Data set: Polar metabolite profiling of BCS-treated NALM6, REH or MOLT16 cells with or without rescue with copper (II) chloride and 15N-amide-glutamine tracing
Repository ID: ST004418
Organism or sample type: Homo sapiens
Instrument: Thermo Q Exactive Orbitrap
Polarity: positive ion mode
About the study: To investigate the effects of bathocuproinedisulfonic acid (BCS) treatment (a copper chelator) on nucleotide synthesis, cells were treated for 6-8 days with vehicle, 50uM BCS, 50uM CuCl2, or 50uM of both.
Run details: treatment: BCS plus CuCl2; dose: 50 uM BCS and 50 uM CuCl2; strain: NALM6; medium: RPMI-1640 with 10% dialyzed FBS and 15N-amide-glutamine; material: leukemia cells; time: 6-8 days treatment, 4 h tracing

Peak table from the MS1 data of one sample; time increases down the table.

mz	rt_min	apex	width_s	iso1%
621.689	14.58	1.2e5	17	-
179.090	14.58	1.2e5	23	-
621.189	14.58	8.7e4	23	-
391.051	14.58	6.9e4	20	-
177.119	14.58	6.0e4	24	-
175.135	14.58	5.7e4	24	-
73.063	14.58	5.6e4	11	-
219.082	14.60	4.3e5	21	-
175.125	14.60	3.0e5	23	-
198.104	14.60	8.3e4	23	-
175.057	14.60	5.2e4	18	-
263.104	14.60	5.1e4	24	-
175.127	14.63	4.6e5	23	-
139.123	14.63	1.9e5	465	-
229.090	14.63	1.5e5	20	-
157.109	14.63	1.1e5	20	-
151.097	14.63	1.0e5	461	-
621.815	14.63	9.1e4	15	-
185.135	14.63	9.0e4	30	-
142.123	14.63	7.3e4	464	-
122.084	14.63	7.1e4	26	-
166.065	14.63	6.7e4	321	-
307.266	14.63	6.1e4	420	-
371.210	14.63	5.4e4	14	-
241.064	14.63	5.3e4	20	-
180.075	14.63	5.3e4	21	-
130.098	14.65	6.2e5	27	7
184.130	14.65	3.3e5	29	-
207.109	14.65	3.3e5	21	-
116.071	14.65	2.5e5	35	-
355.153	14.65	1.2e5	89	-
309.226	14.65	1.1e5	470	-
828.420	14.65	1.1e5	20	-
75.075	14.65	1.0e5	12	-
219.108	14.65	9.8e4	23	-
149.060	14.65	7.6e4	325	-
213.075	14.65	7.1e4	20	-
180.175	14.65	6.3e4	361	-
100.076	14.65	6.3e4	461	-
221.003	14.65	5.3e4	73	-
175.112	14.68	4.5e5	17	-
138.105	14.68	2.4e5	23	-
167.104	14.68	1.7e5	24	-
185.120	14.68	1.4e5	20	-
175.131	14.68	1.1e5	21	-
238.114	14.68	1.0e5	23	-
186.134	14.68	9.2e4	26	-
187.132	14.68	8.8e4	23	-
235.056	14.68	7.7e4	21	-
259.074	14.68	6.6e4	18	-
430.029	14.68	5.3e4	15	-
272.185	14.68	5.0e4	390	-
185.119	14.70	1.7e5	26	-
175.180	14.70	6.2e4	40	-
87.079	14.70	5.1e4	20	-
239.148	14.73	1.9e5	511	-
828.586	14.73	1.3e5	12	-
315.173	14.73	1.2e5	257	-
436.340	14.73	7.1e4	202	-
124.041	14.73	6.3e4	64	-
277.199	14.73	5.6e4	365	-
198.149	14.75	8.1e4	462	-
160.133	14.75	5.9e4	504	-
371.314	14.75	5.7e4	373	-
178.036	14.75	5.2e4	402	-
710.216	14.78	1.9e5	12	-
329.004	14.78	1.5e5	453	-
75.076	14.78	9.9e4	14	-
220.925	14.80	6.3e4	266	-
82.014	14.83	6.1e4	324	-
521.064	14.88	1.3e5	20	-
451.118	15.01	5.0e4	21	-
124.041	15.03	5.2e4	128	-
102.055	15.09	2.8e5	275	-
142.948	15.21	1.1e5	276	-
218.186	15.39	7.6e4	106	-
199.170	15.39	5.6e4	423	-
403.042	15.50	7.0e4	19	-
407.998	15.50	5.8e4	15	-
246.000	15.65	6.8e4	164	-
621.691	15.65	5.0e4	9	-
396.914	15.68	1.1e5	252	22
230.027	15.70	8.7e4	193	-
434.955	15.83	1.1e5	20	-
456.937	15.86	2.6e5	22	17
478.919	15.86	5.6e4	22	-
429.999	15.88	1.4e5	18	-
321.912	16.19	5.1e4	258	-
207.098	16.30	7.3e4	37	-
391.959	16.42	7.5e4	253	-
798.994	16.45	1.2e5	28	41
180.045	16.48	7.6e4	246	-
803.950	16.50	5.2e4	26	37
278.902	16.55	8.3e4	234	-
161.096	16.63	6.0e4	417	-
244.932	16.73	9.9e4	240	-
276.195	16.76	1.5e5	462	-
113.107	16.84	3.2e5	467	-
188.129	16.84	5.9e4	441	-
230.175	16.86	6.7e4	446	-
90.091	16.92	8.0e4	464	-
244.190	16.94	5.9e5	459	-
172.133	16.94	2.4e5	441	-
212.165	16.94	1.5e5	461	-
399.249	16.97	2.0e5	477	-
322.909	16.99	1.3e5	243	-
304.898	16.99	1.2e5	266	19
280.982	17.02	9.2e4	229	-
218.936	17.02	6.5e4	249	-
289.247	17.04	1.2e5	99	-
400.886	17.07	1.2e5	238	-
256.983	17.17	1.1e5	189	-
145.061	17.41	5.2e4	33	-
124.041	17.43	5.4e4	107	-
122.006	17.46	8.2e4	235	-
390.876	17.54	5.4e4	153	-
141.051	17.56	5.4e4	238	-
393.946	17.61	6.3e4	123	-
352.920	17.61	5.8e4	150	-
221.017	17.72	1.0e5	270	-
375.936	17.77	2.1e5	203	-
334.960	17.79	7.1e4	197	-
274.993	17.82	1.3e5	164	-
378.899	17.82	1.2e5	198	31
97.991	17.85	8.9e4	340	-
257.967	17.85	6.6e4	194	-
311.944	17.87	1.1e5	198	-
346.980	17.90	7.9e4	180	-
351.936	17.92	2.5e5	172	-
198.001	17.95	1.1e5	178	-
233.967	18.08	7.9e4	170	-
452.880	18.10	1.6e5	194	-
302.243	18.13	5.6e4	71	-
375.902	18.16	6.5e4	126	-
462.925	18.21	5.6e4	34	-
440.942	18.23	1.1e5	40	-
344.891	18.26	7.1e4	82	-
300.884	18.31	5.1e4	146	-
163.133	18.42	1.4e5	466	-
273.959	18.42	1.2e5	113	-
163.039	18.42	5.1e4	132	-
315.969	18.47	5.8e4	115	-
162.929	18.47	5.8e4	161	-
203.956	18.47	5.1e4	133	-
143.040	18.49	3.7e5	244	-
297.959	18.49	1.9e5	177	-
274.943	18.49	7.3e4	92	-
709.930	18.49	5.7e4	19	-
374.902	18.52	4.2e5	130	-
197.017	18.52	1.6e5	191	-
161.050	18.52	1.4e5	170	-
140.959	18.52	8.0e4	237	-
418.892	18.52	7.6e4	126	-
120.972	18.52	7.4e4	118	-
438.840	18.54	1.3e5	88	22
119.040	18.54	1.0e5	158	-
219.983	18.54	6.8e4	112	-
460.822	18.57	5.5e4	34	-
422.865	18.60	1.1e5	65	-
378.873	18.60	9.1e4	36	-
360.863	18.60	6.1e4	48	-
186.944	18.62	2.8e5	42	-
296.925	18.62	2.6e5	48	-
202.922	18.62	1.3e5	42	-
164.930	18.62	1.3e5	81	-
266.914	18.62	9.3e4	43	-
400.855	18.62	7.7e4	20	-
226.936	18.65	1.8e5	17	13
218.949	18.65	1.3e5	22	-
362.896	18.65	1.1e5	17	-
186.912	18.65	1.0e5	17	-
202.934	18.65	1.0e5	20	-
444.847	18.65	7.5e4	27	-
300.896	18.65	6.6e4	15	-
184.920	18.65	6.0e4	34	-
322.878	18.65	5.2e4	11	-
292.907	18.67	2.3e5	25	-
290.883	18.67	1.6e5	11	-
398.870	18.67	1.2e5	11	-
356.854	18.67	1.0e5	9	-
308.885	18.67	6.8e4	11	-
266.896	18.67	5.8e4	9	-
240.930	18.67	5.3e4	9	-
464.843	18.70	1.3e5	9	-
570.808	18.70	8.9e4	9	-
546.794	18.70	6.3e4	11	-
163.112	18.75	1.8e5	457	-
584.801	18.75	5.8e4	8	-
131.086	18.77	6.3e5	527	-
75.055	18.80	7.6e4	62	-
219.174	18.80	7.3e4	62	-
273.166	18.80	6.1e4	7	-
119.086	18.82	6.0e5	334	-
138.091	18.82	9.7e4	482	-
157.134	18.82	8.3e4	352	-
136.084	18.82	6.9e4	218	-
170.097	18.85	1.8e5	471	-
112.112	18.85	1.2e5	6	-
793.760	18.85	8.4e4	10	-
835.754	18.85	7.9e4	7	-
180.964	18.87	4.8e5	20	-
174.128	18.87	2.3e5	475	-
217.104	18.87	1.9e5	9	-
678.764	18.87	1.5e5	7	-
128.914	18.90	3.3e5	13	-
88.022	18.90	1.7e5	452	-
312.906	18.90	1.7e5	6	-
128.942	18.92	3.0e5	9	-
447.345	18.92	2.0e5	6	-
237.163	18.92	1.9e5	24	-
261.130	18.92	1.7e5	13	-
292.875	18.95	3.6e5	36	-
72.757	18.95	2.6e5	23	-
115.123	18.95	2.2e5	43	-
834.285	18.95	2.2e5	9	-
420.317	18.95	2.0e5	463	-
70.315	18.95	1.8e5	23	-
168.938	18.97	3.3e5	10	-
70.753	18.97	1.9e5	20	-
296.907	18.97	1.6e5	10	-
484.843	18.97	1.4e5	13	-
77.642	18.97	1.4e5	7	-
528.856	18.99	6.3e5	20	-
89.107	18.99	4.3e5	19	-
770.306	18.99	3.4e5	26	-
381.902	18.99	2.8e5	30	-
464.856	18.99	2.3e5	13	-
73.196	18.99	1.9e5	25	-
91.420	18.99	1.3e5	17	-
729.789	19.02	5.7e5	12	51
666.320	19.02	4.1e5	19	-
751.767	19.02	3.8e5	25	-
72.758	19.02	3.6e5	22	-
721.774	19.02	3.1e5	17	-
133.080	19.02	3.1e5	510	-
209.973	19.02	2.6e5	23	-
908.742	19.02	2.1e5	13	-
889.741	19.02	2.1e5	23	-
85.219	19.02	2.0e5	25	-
438.831	19.02	1.8e5	19	-
82.089	19.02	1.6e5	14	-
215.125	19.02	1.1e5	15	-
234.901	19.04	5.6e5	22	-
613.335	19.04	4.6e5	6	-
708.308	19.04	4.3e5	19	-
865.279	19.04	4.0e5	14	-
678.766	19.04	3.6e5	20	-
981.735	19.04	3.1e5	26	-
332.867	19.04	3.0e5	28	-
835.754	19.04	3.0e5	12	-
77.642	19.04	2.9e5	10	-
141.139	19.04	2.8e5	50	-
193.131	19.04	2.7e5	26	-
80.085	19.04	1.7e5	22	-
150.027	19.04	1.5e5	474	-
77.641	19.04	1.2e5	10	-
848.713	19.07	6.4e5	23	-
466.855	19.07	5.5e5	14	-
593.806	19.07	5.3e5	17	-
762.759	19.07	4.8e5	9	-
297.920	19.07	4.3e5	29	-
655.328	19.07	4.3e5	23	-
938.276	19.07	3.5e5	25	-
82.026	19.07	3.3e5	25	-
644.337	19.07	3.2e5	23	-
750.297	19.07	3.1e5	22	-
70.315	19.07	3.0e5	20	-
72.081	19.07	3.0e5	19	-
678.808	19.07	2.8e5	25	-
675.333	19.07	2.7e5	17	-
719.299	19.07	2.6e5	20	-
79.647	19.07	2.5e5	25	-
696.844	19.07	2.4e5	13	-
250.891	19.07	2.0e5	17	-
100.752	19.07	1.9e5	9	-
88.978	19.07	1.7e5	14	-
101.071	19.07	1.6e5	12	-
625.784	19.09	6.5e5	14	-
813.771	19.09	6.5e5	19	-
862.805	19.09	6.4e5	25	-
128.938	19.09	6.0e5	12	-
910.718	19.09	5.5e5	26	-
946.787	19.09	5.4e5	23	-
404.885	19.09	5.2e5	20	-
854.287	19.09	5.1e5	14	-
320.903	19.09	5.1e5	29	-
398.883	19.09	4.9e5	25	-
413.265	19.09	4.6e5	33	-
855.758	19.09	4.6e5	22	-
907.273	19.09	4.4e5	19	160
970.741	19.09	4.2e5	25	-
711.752	19.09	4.0e5	16	-
823.291	19.09	3.9e5	20	129
169.980	19.09	3.4e5	22	-
106.972	19.09	3.3e5	23	-
266.171	19.09	3.3e5	44	-
316.919	19.09	3.2e5	28	-
286.927	19.09	3.2e5	45	-
697.316	19.09	3.1e5	28	63
876.271	19.09	3.1e5	16	-
75.200	19.09	3.0e5	22	-
500.330	19.09	3.0e5	10	-
356.912	19.09	2.6e5	22	-
73.196	19.09	2.6e5	16	-
447.347	19.09	2.6e5	17	-
700.763	19.09	2.1e5	23	-
91.421	19.09	2.1e5	14	-
302.904	19.09	1.8e5	30	-
98.309	19.09	1.7e5	17	-
79.646	19.09	1.4e5	26	-
667.790	19.11	6.2e5	20	-
442.899	19.11	5.8e5	20	-
709.779	19.11	5.5e5	16	-
926.782	19.11	5.4e5	29	-
590.855	19.11	5.2e5	23	-
572.805	19.11	4.7e5	29	-
870.696	19.11	4.5e5	20	-
582.338	19.11	4.0e5	22	-
104.008	19.11	4.0e5	29	-
393.862	19.11	3.9e5	16	-
781.297	19.11	3.6e5	20	60
510.851	19.11	3.2e5	26	-
317.915	19.11	3.0e5	29	-
624.327	19.11	2.9e5	26	-
70.754	19.11	2.8e5	16	-
960.253	19.11	2.4e5	12	-
717.327	19.11	2.4e5	20	-
82.089	19.11	2.2e5	12	-
84.081	19.11	2.0e5	14	-
250.948	19.11	1.8e5	23	-
77.204	19.11	1.7e5	10	-
740.780	19.14	6.2e5	13	-
739.310	19.14	5.3e5	17	113
340.897	19.14	4.5e5	19	-
656.830	19.14	4.3e5	23	-
705.834	19.14	4.0e5	19	-
824.762	19.14	3.9e5	20	-
89.107	19.14	3.9e5	38	-
686.325	19.14	3.6e5	23	92
551.341	19.14	3.2e5	7	-
918.266	19.14	3.1e5	13	-
311.218	19.14	2.8e5	26	-
919.735	19.14	2.4e5	22	-
759.315	19.14	2.4e5	20	-
550.871	19.14	2.4e5	20	-
615.308	19.14	2.3e5	9	-
484.895	19.14	2.2e5	32	-
815.743	19.14	1.8e5	28	-
583.809	19.16	6.3e5	12	-
717.828	19.16	6.0e5	28	55
677.808	19.16	5.8e5	23	-
477.845	19.16	5.8e5	19	-
497.855	19.16	5.7e5	19	-
812.300	19.16	5.2e5	13	-
594.803	19.16	5.0e5	28	-
939.747	19.16	4.7e5	20	-
941.713	19.16	4.0e5	23	-
888.735	19.16	3.7e5	25	-
843.296	19.16	3.1e5	22	-
994.700	19.16	3.1e5	19	-
896.282	19.16	3.0e5	26	-
834.282	19.16	2.7e5	9	-
208.933	19.16	2.2e5	29	-
542.322	19.16	2.0e5	7	-
509.850	19.19	5.1e5	28	-
168.938	19.19	4.5e5	26	-
728.318	19.19	4.1e5	26	-
877.740	19.19	3.4e5	25	-
553.313	19.19	3.1e5	7	-
976.661	19.19	3.1e5	26	-
398.839	19.19	2.8e5	32	-
77.643	19.19	2.4e5	16	-
163.133	19.19	1.8e5	19	-
75.199	19.19	1.6e5	23	-
88.022	19.19	1.5e5	56	-
897.752	19.21	5.6e5	23	-
559.854	19.21	5.5e5	23	-
128.992	19.21	5.0e5	32	-
549.870	19.21	4.9e5	25	-
531.833	19.21	4.9e5	22	-
100.112	19.21	3.9e5	16	-
747.827	19.21	3.6e5	23	-
532.834	19.21	3.3e5	19	-
972.715	19.21	3.2e5	16	-
123.055	19.21	2.2e5	13	-
611.865	19.21	2.0e5	16	-
762.758	19.21	1.7e5	13	-
784.739	19.21	1.6e5	13	-
84.964	19.23	5.5e5	13	-
298.921	19.23	2.8e5	26	-
663.845	19.26	3.2e5	25	-
170.097	19.26	3.1e5	55	-
82.089	19.26	1.5e5	6	-
961.724	19.26	1.5e5	15	-
140.972	19.28	4.8e5	62	-
105.042	19.28	2.1e5	32	-
378.878	19.28	1.9e5	36	-
150.027	19.28	1.7e5	46	-
793.761	19.31	2.7e5	7	-
625.798	19.31	2.4e5	10	-
